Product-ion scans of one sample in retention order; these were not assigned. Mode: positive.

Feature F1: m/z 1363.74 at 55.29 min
1315.7830:100 1343.8210:65 1337.7831:42 1318.3274:39 1314.1321:35 1340.9427:35 1328.8044:32 1330.0249:26 1344.7225:22 1261.0950:21 1334.9805:20 1279.7034:19 1225.1611:19 1324.8119:17 1284.5664:17 1342.9280:17 1217.4698:17 1361.7042:16 1204.2170:15 1294.4165:14 1340.2239:14 1319.8345:14 1147.6803:14 666.2140:13 1311.7441:12 1226.2968:12 1332.9357:12 1323.1998:12

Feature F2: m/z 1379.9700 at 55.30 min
1310.6322:100 1356.4727:71 1199.0767:70 1312.1506:56 1352.6370:54 1344.9570:54 1359.2028:54 1278.3092:52 1198.1448:51 1335.3523:46 1309.5333:46 1361.3759:45 1304.5988:44 1257.0815:44 1347.1014:44 1168.3521:41 1215.0042:39 1337.3193:39 1276.7917:39 1340.5662:37 1237.7358:36 1349.0094:36 1153.7620:35 1271.5073:34 1358.2990:33 1360.0667:32 1299.1793:32 1253.6494:32

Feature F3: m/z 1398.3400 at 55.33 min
1366.1923:100 1324.3015:84 1364.1292:81 1356.2026:79 1348.9982:73 1380.4968:65 1379.0032:54 1381.2153:52 1339.4707:47 1314.7065:46 1319.3367:46 1383.4601:44 1382.3102:41 1368.7305:40 1315.3591:38 1270.6018:33 1296.5103:32 1360.4170:31 1369.4904:30 1277.6249:30 1298.4761:29 1280.5399:29 1087.0168:26 1333.7179:26 1305.9740:25 1357.3735:24 1196.7463:24 1364.8756:23

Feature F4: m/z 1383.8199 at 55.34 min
1362.8854:100 1340.4856:64 1336.5261:58 1355.7993:57 1369.9520:53 1353.6198:51 1363.8909:50 1360.7957:50 1237.7357:41 1323.1169:41 1328.3093:38 1314.7570:36 1309.2549:34 1129.9133:32 1256.5538:30 1005.1957:29 1364.7927:28 1376.7356:28 1332.9700:27 1186.4695:26 845.0319:25 1078.1438:25 1348.5919:25 1330.0865:23 1337.6453:22 937.9436:21 660.2587:21 1380.6351:21

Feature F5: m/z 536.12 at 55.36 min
518.8925:100 281.0363:81 503.0014:50 519.9165:19 466.8743:15 504.0735:13 282.0516:12 468.8770:10 298.8476:10 476.9100:6 398.8466:6 400.8769:4 408.9122:4 478.8563:3 467.9166:3 418.7731:3 420.8510:2 340.9557:2 474.7059:2

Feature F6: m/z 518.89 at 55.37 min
281.0765:100 503.0565:57 298.8114:12 415.1053:3 341.0600:2

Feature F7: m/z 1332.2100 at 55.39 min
1313.4781:100 1312.6456:98 1284.5857:80 1308.3893:80 1302.9391:51 1311.7587:48 1199.8564:47 1217.1791:38 1294.0400:37 1297.1404:36 1300.1553:35 1296.2400:33 1321.7767:33 1169.8494:32 1298.2968:28 999.7189:28 1196.0946:28 598.8096:22 803.6541:21 1262.5967:21 1248.6130:21 1222.5814:20 1293.1030:20 1259.4606:20 1060.4624:20 1314.7174:20 1245.3796:20 531.2676:19

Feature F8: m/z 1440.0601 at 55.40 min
1417.3915:100 1381.7534:37 1386.3746:31 1412.4099:30 1408.2599:28 1295.6180:26 1348.6409:22 1363.1611:22 1395.7721:19 1392.4233:19 1421.7375:18 1420.4697:18 1387.0908:16 1416.0890:16 1208.4987:15 1361.4043:14 1393.4720:14 1414.8275:13 1368.3196:13 1391.7180:13 1157.9222:12 1422.7184:12 1418.3656:12 1234.3154:12 1404.8646:11 1370.0858:11 1400.3824:11 1390.9053:11

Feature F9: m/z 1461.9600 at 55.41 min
1417.0007:100 1418.0038:85 1322.7445:84 1430.7075:78 1439.4908:77 1434.2468:40 1397.0411:32 1424.9886:28 1435.2545:25 1263.2646:19 1404.7521:14 1442.4076:14 1407.5573:14 1380.7249:14 1431.9016:13 1327.6421:13 1324.5280:12 1330.1788:11 1405.4215:11 1211.4990:10 1428.9935:10 1346.5016:10 968.1298:10 1350.1366:10 1414.3737:10 1445.3976:9 642.0985:9 1296.3367:9

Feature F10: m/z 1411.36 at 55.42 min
1374.4341:100 1375.4661:82 1341.5583:67 1378.2067:56 1359.1359:54 1383.0894:51 1362.2645:45 1371.1527:43 1263.8713:42 1388.7904:39 1409.7843:38 1277.3311:38 1327.0850:38 1393.4976:36 1231.1473:35 1340.6318:33 1355.4377:30 1364.5577:30 1262.7378:30 1272.1560:29 1131.5995:27 1309.5804:26 957.1510:26 1248.6078:23 1387.7546:23 1301.6459:23 1209.3541:23 1270.2281:23

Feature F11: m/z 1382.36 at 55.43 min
1360.6907:100 1359.8984:72 1330.4417:70 1254.6155:40 1196.4280:34 1322.0942:33 540.9476:31 1329.4338:28 1314.2483:27 1339.8589:27 1313.4036:26 1324.3450:23 1150.4413:20 1346.0022:20 1365.3572:19 1233.2928:19 1312.4502:19 1220.3296:19 1302.4146:18 1261.8420:17 1244.6244:16 1310.9232:15 754.9197:14 1077.1444:14 1279.2129:14 1282.4414:14 1317.4473:14 1341.5193:14

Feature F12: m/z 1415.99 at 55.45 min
1389.5583:100 1371.2272:90 1384.3075:49 1396.8564:17 1254.0223:14 1304.1587:14 1388.1677:13 1376.8547:12 1346.4196:11 1162.2864:11 1360.9744:11 1332.7811:9 1170.8469:9 1143.6482:9 826.6071:9 1282.9771:9 1284.5454:9 1258.9130:8 1309.2812:8 1383.1035:8 1375.1896:7 1392.7706:7 630.4590:7 1322.2323:7 1382.2703:7 1032.7932:7 1380.5137:7 1372.3970:7

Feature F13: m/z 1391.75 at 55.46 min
1342.0623:100 1371.8177:57 1368.5083:24 1272.7732:23 659.2065:16 1349.8083:15 1350.9218:15 1331.9041:14 1321.7227:13 1355.7209:13 1271.5371:13 1353.3862:12 1367.6438:12 1328.9834:12 1356.9910:11 1351.7830:11 1191.3688:10 1344.8485:10 1373.1921:9 1309.3324:9 1375.1377:8 1329.7589:8 799.2714:8 1222.8866:8 1354.2531:8 1371.0667:7 1347.7642:7 862.4391:7

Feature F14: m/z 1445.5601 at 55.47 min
1423.6964:100 1409.9855:51 1386.1228:42 1424.6185:37 1413.8317:36 1385.3804:35 1400.7478:32 1333.8066:31 1372.7212:27 1420.6240:26 1412.5509:25 1345.2605:22 1416.6028:19 1388.3479:17 1375.6238:17 787.8575:17 1366.9725:17 1294.4939:16 1407.5861:16 734.4853:14 1036.9003:14 1414.9993:14 1158.8840:14 1118.9263:13 1417.4247:13 782.3054:13 1427.0480:13 1437.8497:13

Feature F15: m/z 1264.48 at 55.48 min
1232.3230:100 1194.6013:96 1214.4099:88 1215.8826:88 1229.1309:84 1202.7018:67 1241.9182:66 1244.6934:59 1203.4552:50 1158.3159:44 1218.3853:43 1196.6714:42 991.5210:41 1205.4399:41 1195.5087:39 1128.5704:38 1161.3177:37 1126.6056:36 1134.6733:36 1176.1635:35 1177.0022:35 1239.2598:35 1250.2590:35 1139.5270:34 1240.9717:32 1230.1733:32 1068.6293:31 1246.5410:31

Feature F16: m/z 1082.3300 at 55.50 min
944.6039:100 1035.6589:78 1012.5468:72 1022.7378:62 1063.4150:60 1058.2157:54 1014.7515:53 946.5242:52 1034.7358:52 1064.8892:51 1046.7565:51 1062.7300:51 1066.1282:47 1055.2761:45 1041.4597:38 1013.5095:32 1020.7562:32 1073.9392:30 1036.4639:29 1044.2092:29 1057.2175:29 994.2285:29 1053.4170:28 1047.5850:27 1046.0225:26 1051.8794:23 966.0428:22 898.5980:21

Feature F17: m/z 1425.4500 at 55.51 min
1422.9065:100 1399.6522:11 1362.9794:10 1388.5396:8 1290.8821:6 1343.6106:6 1346.8267:5 1190.7932:5 1405.8053:5 1342.0522:4 1019.0323:3 1389.3932:3 1381.5406:3 1336.1506:3 1366.4302:3 1362.2947:3 1394.7516:3 1270.2236:3 1190.0266:3 1277.5245:3 1275.9850:3 1092.7981:3 1355.2659:3 1364.3088:2 1157.5549:2 1407.9828:2 980.1901:2 1378.8748:2

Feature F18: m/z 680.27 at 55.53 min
610.7134:100 663.4107:93 612.8624:92 544.8186:45 542.7459:43 622.7221:40 611.9252:40 620.7345:38 594.7734:30 544.0192:25 661.1718:25 632.8028:22 633.6874:22 552.6437:22 562.6906:17 621.7626:17 662.3242:14 656.4288:13 565.0333:12 620.1113:12 634.8125:12 564.4086:11 496.7635:11 595.7272:10 593.9422:10 670.1055:8 618.9503:8 623.6213:8

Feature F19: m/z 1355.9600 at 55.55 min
1329.7166:100 1330.7710:49 1338.1184:36 1305.0044:25 1310.2950:24 1319.0822:24 1336.7734:24 1255.4281:19 1099.5938:16 1287.5493:15 1121.0989:15 1283.5056:15 1262.7822:14 1202.4690:14 1320.5461:14 1229.6835:12 772.9707:11 1334.8733:11 1231.6521:11 1291.6814:11 1220.2146:10 1205.9688:10 946.2286:10 1280.5596:9 1193.9116:9 1201.4939:9 1208.2865:9 1332.8389:9

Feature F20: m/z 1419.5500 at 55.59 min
1385.6420:100 1290.1118:37 978.0236:23 1386.9829:23 1089.9573:16 1399.5707:16 1078.0601:12 1190.0305:12 1178.1078:11 1332.2295:9 1396.2916:9 1368.0341:9 1401.7721:8 1318.9303:8 1377.7466:8 1319.7722:7 1375.7848:7 865.9043:7 1048.5016:7 1383.0476:7 1152.1907:7 1321.0331:6 1339.5684:6 1351.1559:6 1058.1406:6 1379.2776:6 1306.7321:5 975.9880:5

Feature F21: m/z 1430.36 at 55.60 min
1351.9595:100 1404.7617:93 1392.9081:69 1401.8912:57 1406.9523:55 1373.4841:52 1399.2073:47 1288.5630:29 1384.3308:28 1246.7046:25 1398.2560:25 1353.1863:23 1367.5146:23 1318.7705:22 1360.0780:22 1260.3330:22 1372.4419:21 1418.7531:20 1361.1687:20 1402.7279:19 1344.3148:19 1407.8514:19 1103.3705:19 1410.1530:18 1355.2224:18 1400.9501:15 1195.0328:14 1386.1196:13

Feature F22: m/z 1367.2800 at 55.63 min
1338.2816:100 1269.2380:50 1343.1783:49 1298.4556:39 1313.7701:37 1329.4999:28 1264.8969:26 1275.5625:26 1240.3988:25 1328.0598:24 1319.5344:23 1258.6052:23 1138.4177:22 1263.0559:21 1352.1614:21 1293.7378:20 1321.9724:19 1337.3257:17 1267.9042:16 1294.7183:16 1266.5891:15 1187.2640:15 1211.4742:15 554.8247:15 1344.1525:14 1334.5768:14 1349.0591:14 1283.5248:13

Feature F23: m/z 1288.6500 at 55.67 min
1268.9103:100 1264.4861:54 1220.7478:50 1275.9973:40 1051.8142:36 1152.7147:34 1218.9927:31 1272.8059:31 1105.9241:30 1230.4056:29 1269.5942:29 1253.6331:29 1245.5656:28 1265.9458:26 1261.1350:25 962.7603:22 526.6874:22 1252.7631:21 1084.4573:19 1272.0392:18 587.3977:17 1221.6346:16 1186.8086:16 1108.2838:15 1026.5120:15 1025.8319:15 1217.0742:14 1086.2681:14

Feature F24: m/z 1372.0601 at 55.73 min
1303.7582:100 1269.3359:90 1353.3259:87 1302.3875:79 1352.0927:75 1332.8481:60 1340.8876:55 1186.9070:50 1339.2134:49 1227.6859:48 1235.5056:47 1211.5476:43 1113.4216:40 1329.8875:40 1345.1864:36 1021.1265:34 1328.3302:34 1292.1552:31 1189.1484:31 1349.8472:31 1338.3595:31 1309.8961:30 1221.2563:29 1266.3809:29 1325.4774:27 1282.0579:26 886.5267:26 1350.5337:26

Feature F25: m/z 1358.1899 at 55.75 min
1309.1801:100 1319.2521:67 1328.5793:55 1323.0667:50 1327.6460:42 1340.0327:39 1320.6348:34 1275.5549:33 1278.6547:28 1335.0216:25 1310.5530:25 1324.6619:23 1264.0571:23 1200.1021:23 1341.5555:21 1253.8081:19 1293.9319:19 1274.9098:19 1333.0962:18 1231.3403:18 1298.8054:17 1338.5542:16 1197.9971:16 1142.1848:16 1311.7788:14 1221.7793:14 1223.0420:14 939.4155:13

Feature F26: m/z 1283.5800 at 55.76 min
1261.2769:100 1181.9684:75 1250.8959:70 1236.3882:66 1214.7158:63 1258.4807:62 1247.5022:54 1146.4647:52 1216.2683:52 1233.5449:49 1201.6453:48 1225.0203:47 1180.1287:46 1213.6421:44 1145.5256:44 1229.6545:44 1259.9724:44 1221.8975:41 1264.5847:39 1002.7285:38 1262.5022:35 1263.8259:34 1270.2969:32 1171.0026:29 1016.8824:29 1267.3838:28 1102.1331:28 1207.8716:25

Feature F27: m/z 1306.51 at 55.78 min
1232.6746:100 1288.0323:62 1221.2046:60 1269.6868:56 1288.8757:54 1237.2458:49 1284.5684:45 1213.4619:42 1239.5660:39 1228.6543:38 1270.7562:35 1082.3672:30 1272.6628:29 1179.0378:29 1275.8445:29 1291.9524:29 1169.5609:29 1263.2599:27 821.3615:27 1286.4749:26 1216.1930:24 790.3270:23 1277.2710:22 1102.9637:22 1289.4855:21 1236.3708:21 1245.6130:21 1247.7932:20

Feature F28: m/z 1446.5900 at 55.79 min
1422.0150:100 1416.9180:97 1404.0936:84 1047.6547:60 1405.7262:50 1326.0176:35 1335.5234:28 1389.1230:27 1209.7365:26 1407.9420:26 1360.9989:26 1426.3070:25 1397.5032:23 1332.7417:21 1391.3552:21 1347.7725:20 1376.5852:19 1410.1321:18 792.6207:17 1411.0692:16 701.0735:16 1125.4028:15 1369.0442:15 1252.4954:14 1180.2325:14 1231.1760:14 763.8663:13 1371.6635:13

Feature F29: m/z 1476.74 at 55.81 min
1445.5798:100 1444.2665:75 1450.3063:62 1441.6305:50 1449.1329:44 1431.1456:26 1375.2118:25 1417.4005:24 1318.7714:20 1432.0558:14 1383.6108:14 1336.3341:13 1466.7963:13 1453.1544:11 1392.5957:10 1253.3997:10 1283.2878:9 1322.6641:9 808.0414:9 1255.1091:9 1340.6152:9 913.6763:9 916.5663:8 1401.9070:8 1369.4580:8 1270.0532:7 1351.3965:7 1442.8920:7

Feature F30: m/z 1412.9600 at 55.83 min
1389.0817:100 1396.8752:53 1395.3070:53 1392.3208:50 1350.8082:48 1379.0215:47 1326.8833:44 1334.5022:39 1369.7046:38 1359.3962:35 1274.9290:28 1337.1399:26 1189.6189:25 1399.5704:25 1385.1273:23 1294.4160:22 1365.2546:22 779.9111:22 1311.1561:21 1221.5618:20 1001.3289:19 1125.5312:19 1382.5900:19 1237.4941:19 964.8796:19 884.1549:18 1328.7009:18 1216.3445:18

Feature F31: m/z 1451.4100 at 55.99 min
1427.7714:100 1426.0585:93 1425.2308:66 1413.9246:65 1432.7227:65 1431.7493:65 1381.3311:64 1371.4221:54 1415.0928:52 1436.9833:48 1227.1042:42 1393.8939:41 1428.4255:40 1418.5698:38 1421.6046:36 1401.5631:36 1422.4363:33 1415.9943:30 1064.3577:28 1313.9218:27 1409.6068:26 1391.4771:26 1340.9363:26 1316.3730:26 601.4053:25 1286.0896:25 1019.3528:23 1213.5016:23

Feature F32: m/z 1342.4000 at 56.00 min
1318.8359:100 1312.2816:50 1065.6917:44 1308.8091:37 1306.1187:35 1272.2872:34 1230.4663:34 1236.7462:31 1284.5347:26 1324.0975:24 1328.5289:24 1173.8522:22 1146.9036:21 1152.3259:21 1307.8260:21 926.8274:19 1330.1848:19 1309.8591:19 1221.6240:18 1234.3560:18 1240.5736:17 1229.3674:17 890.1471:16 1273.1240:16 1275.5181:16 1263.6294:15 468.3092:14 1185.5771:14

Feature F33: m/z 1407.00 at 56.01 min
1374.3104:100 1363.7227:83 1382.5311:56 1336.1514:30 1317.8187:26 1256.2749:22 1339.7385:20 765.3465:17 1349.4221:17 1334.7742:16 1270.6833:16 1367.9564:15 1304.7074:13 1307.7393:13 1260.6245:13 1356.8708:12 1268.9414:11 1394.5818:11 1348.3641:11 1380.6622:10 1271.7100:9 1132.7653:9 1333.8346:9 1296.7317:9 1206.8939:8 1316.4739:8 1306.2518:8 1313.0413:8

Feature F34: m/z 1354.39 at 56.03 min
1332.6888:100 1298.0826:74 1281.5774:69 1321.9491:67 1269.1581:61 1286.2710:52 1311.4911:38 1218.3423:38 1257.4224:36 666.4865:35 1325.7688:35 1212.6146:34 1210.1163:34 1320.1639:33 1258.3252:32 1148.3090:30 1283.0591:29 1217.1877:29 911.6925:28 1331.7328:28 1143.6418:28 559.1378:27 1295.5647:27 1079.1919:27 1335.6417:27 1045.2189:26 1157.5631:25 1336.5515:24

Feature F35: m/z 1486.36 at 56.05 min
1449.8473:100 1441.6781:80 1445.2003:62 1463.9119:47 1475.3488:39 1396.6656:38 1342.7617:32 1459.1136:30 1464.8885:27 1474.5415:26 1457.3447:25 1322.7043:24 1453.1036:23 1462.8448:22 1315.2357:21 1316.0610:21 1461.7916:21 1191.6515:21 1385.8619:21 898.9465:20 1202.1106:19 1443.6931:19 1384.0149:19 1295.0494:18 1467.1412:18 1360.8931:17 1454.5725:16 934.3594:15

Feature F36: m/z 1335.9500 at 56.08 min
1317.7544:100 1286.8188:89 1292.9951:85 1267.4570:76 1216.2513:68 1290.8108:67 1310.2416:65 1265.7297:65 1316.0125:65 1181.7034:59 1200.5426:58 1299.7706:54 1268.1688:52 1296.8239:49 1246.7615:44 1307.7902:40 1288.1676:35 1311.2959:34 1298.4135:34 1048.8236:33 471.0960:33 1237.0698:32 1295.4666:32 1301.7212:31 730.9861:30 1285.2892:28 1198.4666:28 1313.2322:28

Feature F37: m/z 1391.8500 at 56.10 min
1343.9249:100 1353.8438:100 1371.5837:90 1287.2017:81 1362.0134:65 1303.0905:47 1368.6375:44 1335.6902:42 1367.1658:40 1380.0087:39 1374.7806:37 1304.6599:37 1271.8066:34 1303.8552:31 1282.3284:29 1352.6345:29 1323.2795:29 1372.5173:28 1315.9504:27 1341.4055:26 1348.3826:26 1366.4777:26 1354.4539:23 1322.4633:23 795.5367:23 1225.0155:22 1093.8284:22 1177.4076:22

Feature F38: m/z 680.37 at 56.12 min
663.4980:100 612.7797:96 610.7823:79 544.7958:44 542.7651:43 620.6779:40 662.7598:31 622.8204:31 543.9200:21 633.8377:20 564.9157:19 661.6198:18 611.8415:17 632.8465:15 656.6523:15 594.8217:15 552.8706:14 621.7945:13 660.9804:11 562.7853:9 619.9948:9 563.7924:9 634.8760:8 550.7450:8 566.7548:8 560.9230:8 623.6716:7 595.7682:7

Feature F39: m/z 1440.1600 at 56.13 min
1406.9757:100 1393.0835:61 1421.9371:49 1290.9413:44 1408.6481:43 1396.9763:43 1386.6531:42 1412.1779:41 1407.9352:36 1422.7164:34 1412.9198:31 1279.5171:29 1308.5740:26 1292.5223:25 970.7173:23 1350.9613:23 1320.6215:22 1299.0691:22 1419.6604:21 1263.5773:21 1415.5375:20 1380.5505:19 1413.8071:18 1341.0261:18 1330.3820:18 971.7340:17 919.5824:17 1238.4884:16

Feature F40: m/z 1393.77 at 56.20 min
1365.0933:100 1367.6649:80 1366.8091:42 1340.7051:38 1373.5552:31 1374.8942:31 1358.7465:27 1356.3054:26 1262.1597:24 1316.1198:23 1230.5153:22 1325.3373:19 1164.5103:19 1319.0461:18 1376.8140:18 1307.5818:18 1227.4451:17 1347.7839:17 1344.5104:16 1357.5981:16 1257.7537:15 1323.1829:12 1375.9325:12 1041.7162:12 1317.3551:11 1372.1753:11 1302.2568:10 1221.1617:10

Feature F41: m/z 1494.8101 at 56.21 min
1334.3141:100 1280.6746:57 1218.2190:44 1453.0411:40 1474.0426:27 1463.0543:24 1092.4374:24 1357.6489:22 1459.3356:22 1461.3795:21 1433.8605:17 1466.8153:17 1377.2727:16 1477.2501:15 1471.2572:15 991.9948:14 1436.9589:12 1470.1844:12 1158.0387:11 1463.9430:11 1475.3464:10 1369.2633:10 1380.5566:10 1387.0364:9 1366.6660:9 1401.8784:9 1424.1587:9 966.6957:9

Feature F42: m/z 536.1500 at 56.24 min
518.9539:100 280.9932:88 502.9974:50 519.9005:24 504.0092:16 282.1256:16 466.9414:12 298.8195:10 468.8402:9 398.8939:6 400.8585:5 476.8352:5 408.7997:3 467.9915:3 478.8742:3 221.1321:3 418.7846:2 415.2001:2

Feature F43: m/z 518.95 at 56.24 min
281.0522:100 503.0309:53 298.7207:11 415.0320:4 221.0513:4 341.0658:2

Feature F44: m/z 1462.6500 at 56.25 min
1436.2313:100 1395.9025:61 1348.9150:41 1424.7538:41 1411.4769:37 1393.0664:34 1377.2340:33 1427.8760:33 1442.9862:31 1331.3840:22 1410.8696:22 1266.3379:21 1418.7819:20 1345.7667:20 1429.2823:19 1389.1914:18 1444.0094:18 1185.4343:18 1033.2578:16 1010.9711:16 1355.5037:16 1448.7731:16 1368.8568:15 1445.6882:14 1207.8713:13 1299.0732:13 1307.2173:13 1387.1072:11

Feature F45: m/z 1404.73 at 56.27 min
1370.0914:100 1386.4641:49 1339.0382:40 971.9537:26 1370.9235:25 1382.8586:25 1291.2035:23 1376.4678:17 1374.9465:16 966.4733:16 1341.9009:16 1094.2563:16 1368.2158:15 1364.5669:13 1348.5654:12 1166.8004:11 1120.9067:11 1171.9194:11 1366.2637:10 1384.2971:10 1311.2557:10 1371.6477:10 1285.0737:10 1385.4611:10 1328.0276:10 1373.4254:9 1382.0142:9 1372.6943:9

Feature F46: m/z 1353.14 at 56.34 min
1283.0712:100 1334.6597:92 1335.5581:89 1311.5011:77 1325.6924:57 1333.5105:51 1280.6205:47 1216.0396:47 1271.4579:43 1285.8091:41 1287.4524:38 1197.2327:36 1318.3503:36 1220.3201:35 1154.0669:33 1172.3314:33 1116.8738:32 1336.1682:31 1329.0354:31 1050.8647:31 1201.7991:29 1296.6880:28 1327.4036:27 1308.1276:27 1173.9850:27 1284.1587:26 1275.9308:26 1270.8291:26

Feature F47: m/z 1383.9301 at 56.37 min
1362.3990:100 1327.2849:66 1309.9304:64 1364.8517:58 1363.3621:53 1336.9243:48 1360.9590:46 957.9734:44 1313.8212:44 1349.7642:44 1320.3817:43 1248.3079:43 1280.4745:41 1257.5989:39 1314.5347:37 1297.9731:34 1337.6519:33 1372.0219:33 1345.5413:32 1289.8759:32 1316.4460:32 1228.4136:30 1329.1949:29 1350.6293:29 1366.0804:28 1352.0229:28 1271.4729:28 1270.6423:28

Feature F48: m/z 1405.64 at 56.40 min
1366.7954:100 1375.7373:17 1336.6543:11 1347.0566:9 1383.7532:9 1379.5544:9 1315.6689:7 1338.5042:7 1238.5696:7 1386.1649:7 1381.6743:5 1331.2666:5 1283.4420:4 1371.3925:4 1374.4976:4 998.9427:4 1307.8411:4 1335.1311:4 722.7218:4 1323.1373:4 1364.5215:3 1303.2678:3 1369.0020:3 1312.1919:3 1223.9812:3 1231.5842:3 1213.7201:3 1345.0867:3

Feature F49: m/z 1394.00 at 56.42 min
1359.9487:100 1364.2246:90 1374.1433:67 1325.0833:54 1306.1648:38 1346.8157:31 1367.1868:28 1357.9015:27 1297.1213:26 1153.5703:26 1356.7378:25 1203.9080:24 1372.8925:23 1316.3933:21 1379.8448:21 1371.0740:21 1370.0046:20 1376.7262:19 1261.4198:18 1372.0391:16 1292.6628:16 1001.7346:16 1287.1992:16 1381.1051:16 1228.7727:15 1258.7974:15 1162.2864:14 1282.5131:14

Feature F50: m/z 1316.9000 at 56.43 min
1288.4912:100 1286.2075:56 1284.4929:54 1230.4396:49 1247.3875:40 1266.3345:29 1299.3217:29 1269.4929:24 1297.0948:23 1201.6793:22 1300.2028:21 1191.6512:20 1248.3440:20 1285.3225:19 1287.1825:18 1034.0605:17 1267.0950:16 1133.5305:15 1304.8220:15 704.3767:15 1264.0037:15 1020.2000:14 1233.0381:14 1292.2971:13 1172.5398:12 1259.1375:12 1189.1454:12 1282.5171:11

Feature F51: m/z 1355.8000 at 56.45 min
1328.0654:100 1313.0769:99 1285.5461:81 1332.9785:73 1320.2097:69 1218.2675:68 1323.5614:66 1169.6034:63 1219.9952:60 1259.2101:56 1070.8210:54 1335.6042:52 1205.9690:51 1336.5867:49 1339.2307:49 1152.6405:48 1228.7058:47 1326.8596:44 1241.5380:43 1205.2964:41 1225.4061:39 1248.9205:38 1253.4326:38 1328.7559:36 1221.5580:36 1324.4509:36 1236.2930:35 431.4981:34

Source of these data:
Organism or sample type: Prochlorococcus marinus
Mass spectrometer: LTQ XL
Preparation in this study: Total lipid extract of culture; LTQ XL mass spectrometry, positive ion mode.
Extract: total lipid extract
Strain: MIT 9215
Method: LTQ XL, positive mode
Material: culture cells
Title: Prochlorococcus marinus str. MIT 9215 TLE positive mode
Accession: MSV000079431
